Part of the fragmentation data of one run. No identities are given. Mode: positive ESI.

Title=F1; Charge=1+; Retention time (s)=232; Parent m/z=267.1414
69.070(9%)
79.054(10%)
83.085(16%)
93.070(11%)
105.070(12%)
107.049(15%)
107.085(10%)
111.080(10%)
119.085(14%)
121.065(12%)
121.101(10%)
133.101(17%)
135.044(23%)
147.081(9%)
154.086(19%)
161.096(10%)
163.112(12%)
205.123(11%)
221.129(21%)
232.097(12%)
249.124(19%)
267.141(100%)

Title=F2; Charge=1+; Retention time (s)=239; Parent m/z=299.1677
81.069(22%)
93.069(16%)
95.085(17%)
105.069(8%)
107.085(19%)
121.101(10%)
123.116(15%)
131.016(9%)
131.085(8%)
143.016(20%)
145.101(8%)
163.075(10%)
164.070(8%)
173.132(14%)
175.075(8%)
196.096(9%)
211.111(10%)
221.080(8%)
239.106(11%)
253.122(14%)
281.117(9%)
299.167(100%)

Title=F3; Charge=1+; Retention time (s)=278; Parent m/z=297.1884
81.070(16%)
93.070(11%)
95.085(12%)
107.085(12%)
109.101(24%)
159.080(14%)
163.075(12%)
173.096(13%)
177.091(13%)
191.081(21%)
191.106(16%)
219.076(20%)
219.101(14%)
223.111(13%)
233.117(14%)
237.127(11%)
251.106(15%)
251.127(11%)
265.082(25%)
279.099(15%)
279.122(14%)
297.188(100%)

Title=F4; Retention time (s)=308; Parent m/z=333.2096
69.069(7%)
81.069(10%)
83.085(7%)
95.085(10%)
109.101(7%)
119.085(10%)
171.116(7%)
199.111(8%)
213.090(7%)
213.126(7%)
227.105(11%)
231.100(8%)
241.121(9%)
245.116(7%)
259.132(7%)
273.111(8%)
273.147(7%)
287.126(15%)
287.163(8%)
315.121(11%)
315.157(8%)
333.208(100%)

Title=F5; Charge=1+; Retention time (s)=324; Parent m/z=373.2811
83.049(3%)
93.069(3%)
109.064(4%)
128.081(4%)
211.111(3%)
224.175(6%)
225.127(3%)
239.142(3%)
253.121(5%)
267.138(4%)
271.132(3%)
281.117(4%)
299.127(5%)
309.148(4%)
313.107(4%)
313.143(3%)
327.122(6%)
327.158(8%)
355.117(4%)
355.154(8%)
355.269(6%)
373.280(100%)

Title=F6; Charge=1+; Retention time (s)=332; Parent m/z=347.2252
81.069(7%)
95.085(10%)
97.101(7%)
105.069(7%)
107.085(6%)
109.101(7%)
119.085(11%)
133.101(7%)
189.163(7%)
199.111(7%)
213.090(6%)
213.127(7%)
227.106(9%)
241.121(10%)
255.137(8%)
269.116(9%)
283.132(10%)
287.127(10%)
301.142(12%)
329.137(14%)
329.174(8%)
347.224(100%)

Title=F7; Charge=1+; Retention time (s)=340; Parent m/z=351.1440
109.065(22%)
168.047(44%)
171.117(22%)
185.096(24%)
187.112(22%)
203.106(24%)
213.091(24%)
227.106(30%)
231.101(26%)
241.122(22%)
245.117(41%)
255.101(22%)
259.133(30%)
273.112(37%)
273.148(21%)
287.127(37%)
287.164(24%)
291.122(40%)
305.138(58%)
333.133(57%)
333.169(37%)
351.143(100%)

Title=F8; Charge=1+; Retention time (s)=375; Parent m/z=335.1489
119.085(17%)
135.080(16%)
145.100(15%)
159.116(16%)
161.095(18%)
173.095(23%)
187.111(24%)
201.090(17%)
201.126(17%)
215.105(27%)
229.121(28%)
243.100(16%)
243.136(21%)
247.131(19%)
257.116(27%)
271.131(25%)
275.126(29%)
289.142(34%)
303.121(16%)
317.136(39%)
317.173(29%)
335.146(100%)

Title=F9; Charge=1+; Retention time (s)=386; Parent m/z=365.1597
109.064(22%)
161.095(21%)
171.116(22%)
199.111(22%)
213.126(23%)
217.121(25%)
227.105(23%)
241.121(30%)
245.116(31%)
259.131(33%)
269.116(21%)
273.147(23%)
287.126(33%)
291.121(23%)
301.141(30%)
305.136(34%)
319.152(37%)
329.173(25%)
333.131(25%)
347.147(49%)
347.183(35%)
365.156(100%)

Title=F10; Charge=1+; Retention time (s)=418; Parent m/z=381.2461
81.070(12%)
83.049(7%)
93.070(11%)
95.085(12%)
105.070(9%)
107.085(10%)
109.065(11%)
119.085(11%)
121.064(8%)
121.101(12%)
123.080(7%)
133.101(10%)
147.080(9%)
159.117(7%)
173.096(8%)
177.127(10%)
215.107(7%)
257.117(7%)
303.159(17%)
345.170(12%)
363.181(14%)
381.246(100%)

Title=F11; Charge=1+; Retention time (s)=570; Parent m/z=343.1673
81.069(88%)
83.049(72%)
87.043(65%)
93.069(68%)
95.085(100%)
107.085(75%)
109.064(54%)
109.101(76%)
121.100(75%)
133.100(57%)
135.080(55%)
135.116(55%)
145.100(75%)
147.116(53%)
161.036(100%)
165.126(93%)
239.118(86%)
269.152(52%)
283.168(77%)
311.162(64%)
325.178(81%)
343.167(87%)

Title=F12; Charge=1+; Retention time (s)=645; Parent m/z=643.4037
83.085(10%)
87.044(9%)
89.059(17%)
95.085(8%)
107.085(9%)
109.101(10%)
119.085(11%)
129.166(8%)
130.033(9%)
133.085(10%)
133.102(9%)
222.064(9%)
497.310(9%)
535.846(9%)
555.333(12%)
583.133(13%)
615.161(20%)
616.158(14%)
643.400(100%)

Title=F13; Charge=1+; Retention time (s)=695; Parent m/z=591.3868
84.070(5%)
95.085(7%)
95.097(4%)
123.117(5%)
129.846(6%)
150.897(4%)
163.892(4%)
180.990(4%)
274.805(4%)
355.078(5%)
503.055(5%)
591.386(100%)

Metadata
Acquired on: Orbitrap Fusion Lumos
Preparation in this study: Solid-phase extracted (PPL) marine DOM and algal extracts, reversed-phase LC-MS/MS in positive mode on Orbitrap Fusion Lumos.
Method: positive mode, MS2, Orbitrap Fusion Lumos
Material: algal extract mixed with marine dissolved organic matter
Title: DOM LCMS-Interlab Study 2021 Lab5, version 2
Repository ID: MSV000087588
